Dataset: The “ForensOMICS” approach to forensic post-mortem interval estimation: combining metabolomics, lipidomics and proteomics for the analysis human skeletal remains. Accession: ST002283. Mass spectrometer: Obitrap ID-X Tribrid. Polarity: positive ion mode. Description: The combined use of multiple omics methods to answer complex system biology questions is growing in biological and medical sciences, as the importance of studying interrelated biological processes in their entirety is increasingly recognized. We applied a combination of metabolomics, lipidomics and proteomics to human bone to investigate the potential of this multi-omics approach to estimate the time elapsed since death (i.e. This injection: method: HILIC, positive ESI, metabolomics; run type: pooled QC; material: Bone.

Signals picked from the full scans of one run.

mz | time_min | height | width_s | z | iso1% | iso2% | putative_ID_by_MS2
169.0969 | 3.27 | 6.4e5 | 5 | 1 | 8 | - | C8H13N2O2+
236.1002 | 3.28 | 1.4e6 | 5 | 1 | 10 | - |
197.0918 | 3.28 | 1.2e6 | 5 | 1 | 10 | - | C9H13N2O3+
214.1183 | 3.28 | 8.4e5 | 5 | 1 | 9 | - | C9H16N3O3+
275.1097 | 3.32 | 5.4e5 | 4 | - | - | - |
188.1278 | 3.33 | 1.5e6 | 4 | 1 | 9 | - |
343.2954 | 3.33 | 7.3e5 | 5 | 1 | 21 | - | Lauramidopropyl betaine, C19H39N2O3 [M]+
681.4937 | 3.42 | 1.0e6 | 3 | 2 | 61 | - |
659.4809 | 3.42 | 9.4e5 | 3 | 2 | 77 | - |
637.4678 | 3.42 | 9.2e5 | 3 | 1 | 27 | - |
703.5070 | 3.42 | 8.8e5 | 3 | 2 | 77 | - |
725.5202 | 3.42 | 8.8e5 | 3 | 2 | 72 | - |
769.5462 | 3.42 | 6.1e5 | 3 | 2 | 72 | - |
615.9562 | 3.42 | 5.8e5 | 3 | 2 | 46 | - |
645.4651 | 3.42 | 5.3e5 | 3 | 2 | 60 | - |
689.4911 | 3.42 | 5.2e5 | 3 | 2 | 62 | - |
748.0347 | 3.42 | 5.1e5 | 3 | 2 | 48 | - |
667.4784 | 3.42 | 4.9e5 | 3 | 1 | 36 | - |
791.5592 | 3.42 | 4.5e5 | 3 | 2 | 90 | - |
130.1588 | 3.43 | 1.5e6 | 4 | 1 | 9 | - |
527.4025 | 3.43 | 4.6e5 | 3 | - | - | - |
139.0499 | 3.48 | 5.2e6 | 5 | 1 | 7 | - | Urocanic acid, C6H6N2O2 [M+H]+
747.5329 | 3.48 | 7.6e5 | 12 | - | - | - |
711.5043 | 3.48 | 5.1e5 | 11 | - | - | - |
118.1224 | 3.48 | 4.5e5 | 4 | - | - | - |
265.1178 | 3.49 | 7.1e5 | 5 | 1 | 15 | - | Phenylacetylglutamine, C13H16N2O4 [M+H]+
283.2124 | 3.49 | 5.3e5 | 5 | 1 | 14 | - |
116.1067 | 3.59 | 5.2e6 | 5 | 1 | 7 | - | C6H14NO+
601.4387 | 3.59 | 5.1e5 | 12 | - | - | - |
748.0344 | 3.59 | 5.0e5 | 12 | 2 | 50 | - |
623.4517 | 3.59 | 5.0e5 | 12 | - | - | - |
432.2802 | 3.59 | 5.0e5 | 11 | - | - | - |
388.2544 | 3.59 | 4.7e5 | 10 | - | - | - |
770.0475 | 3.59 | 4.4e5 | 12 | 2 | 46 | - |
174.1234 | 3.61 | 6.5e5 | 5 | 1 | 7 | - | C7H16N3O2+
246.1696 | 3.63 | 1.0e6 | 8 | 1 | 14 | - |
513.8169 | 3.65 | 7.7e5 | 6 | 1 | 13 | - |
573.8491 | 3.65 | 5.0e5 | 8 | - | - | - |
116.0704 | 3.71 | 6.4e5 | 4 | - | - | - | C5H10NO2+
174.1235 | 3.75 | 2.5e6 | 6 | 1 | 7 | - | C7H16N3O2+
637.9692 | 3.82 | 6.1e5 | 20 | - | - | - |
593.9431 | 3.82 | 5.0e5 | 20 | - | - | - |
184.1078 | 3.83 | 5.5e5 | 5 | 1 | 10 | - | C8H14N3O2+
293.2432 | 3.85 | 1.3e6 | 5 | 1 | 16 | - | Edetol, C14H32N2O4 [M+H]+
769.5460 | 3.85 | 4.7e5 | 20 | - | - | - |
615.9561 | 3.88 | 5.5e5 | 20 | - | - | - |
142.1224 | 3.88 | 5.0e5 | 5 | 1 | 9 | - | C8H16NO+
667.4782 | 3.91 | 5.0e5 | 19 | 2 | 75 | - |
615.4544 | 3.92 | 9.5e5 | 19 | 1 | 24 | - |
681.4936 | 3.92 | 9.5e5 | 19 | 2 | 67 | - |
725.5200 | 3.92 | 7.8e5 | 19 | 2 | 86 | - |
593.4414 | 3.92 | 7.8e5 | 19 | 1 | 24 | - |
703.5068 | 3.92 | 7.8e5 | 19 | 2 | 78 | - |
571.4282 | 3.92 | 6.5e5 | 19 | 2 | 70 | - |
747.5331 | 3.92 | 6.5e5 | 19 | 2 | 86 | - |
659.9824 | 3.92 | 6.3e5 | 19 | 2 | 40 | - |
549.4153 | 3.92 | 6.1e5 | 19 | 2 | 67 | - |
623.4518 | 3.92 | 5.6e5 | 19 | 2 | 61 | - |
689.4910 | 3.92 | 4.7e5 | 19 | 2 | 82 | - |
432.2802 | 3.92 | 4.5e5 | 19 | 1 | 26 | - |
791.5590 | 3.92 | 4.5e5 | 19 | 2 | 77 | - |
388.2544 | 3.92 | 4.5e5 | 19 | - | - | - |
392.1908 | 3.92 | 4.3e5 | 9 | 1 | 16 | - |
222.0846 | 3.94 | 8.1e5 | 5 | 1 | 10 | - |
421.1695 | 3.94 | 6.0e5 | 5 | 1 | 17 | - |
159.0762 | 3.96 | 4.3e5 | 5 | - | - | - |
144.0805 | 3.98 | 5.3e5 | 5 | 1 | 12 | - | C10H10N+
346.2587 | 3.99 | 8.3e5 | 11 | 1 | 20 | - | C18H36NO5+
524.3707 | 4.00 | 7.5e5 | 6 | 1 | 26 | - | LPC 18:0, C26H54NO7P [M+H]+
102.1025 | 4.04 | 9.2e6 | 3 | 1 | 7 | - | C4H12N3+
130.0860 | 4.05 | 4.8e6 | 5 | 1 | 7 | - | C6H12NO2+
130.1588 | 4.05 | 9.9e5 | 3 | - | - | - |
102.1023 | 4.06 | 9.8e6 | 5 | 1 | 7 | - | C4H12N3+
101.0595 | 4.11 | 5.4e5 | 6 | 1 | 8 | - | C5H9O2+
160.1078 | 4.12 | 4.2e7 | 6 | 1 | 6 | - | C6H14N3O2+
161.1048 | 4.12 | 4.4e5 | 6 | - | - | - |
232.1540 | 4.14 | 7.5e5 | 6 | 1 | 13 | - | CAR 4:0, C11H21NO4 [M+H]+
270.1444 | 4.17 | 5.1e5 | 5 | 1 | 12 | - | C12H20N3O4+
140.0816 | 4.19 | 1.1e6 | 5 | 1 | 7 | - |
196.0690 | 4.25 | 7.2e5 | 9 | 1 | 6 | - |
432.2801 | 4.31 | 5.7e5 | 5 | - | - | - |
689.4908 | 4.31 | 5.5e5 | 3 | - | - | - |
667.4780 | 4.31 | 5.4e5 | 5 | - | - | - |
791.5586 | 4.31 | 4.8e5 | 5 | 2 | 94 | - |
496.3395 | 4.35 | 1.7e6 | 5 | 1 | 28 | 5 | LPC 16:0, C24H50NO7P [M+H]+
459.0852 | 4.41 | 1.1e6 | 4 | 1 | 14 | 61 |
725.5198 | 4.41 | 9.2e5 | 2 | - | - | - |
523.0466 | 4.41 | 5.2e5 | 4 | 1 | 23 | 72 |
296.0432 | 4.45 | 7.1e5 | 6 | 1 | 9 | 49 |
222.0846 | 4.47 | 7.4e5 | 7 | 1 | 10 | - |
127.0976 | 4.70 | 1.5e6 | 5 | 1 | 6 | 3 | C5H11N4+
130.1588 | 4.71 | 1.1e6 | 84 | 1 | 11 | - |
637.4676 | 4.71 | 1.1e6 | 2 | 2 | 67 | - |
615.4544 | 4.71 | 1.1e6 | 2 | 2 | 76 | - |
703.5068 | 4.71 | 9.2e5 | 6 | 2 | 84 | - |
571.4282 | 4.71 | 8.6e5 | 3 | - | - | - |
659.9825 | 4.71 | 8.1e5 | 2 | 1 | 20 | - |
747.5331 | 4.71 | 7.7e5 | 3 | 2 | 86 | - |
726.0217 | 4.71 | 7.6e5 | 2 | - | - | - |
238.0795 | 4.71 | 6.4e5 | 5 | 1 | 9 | - |
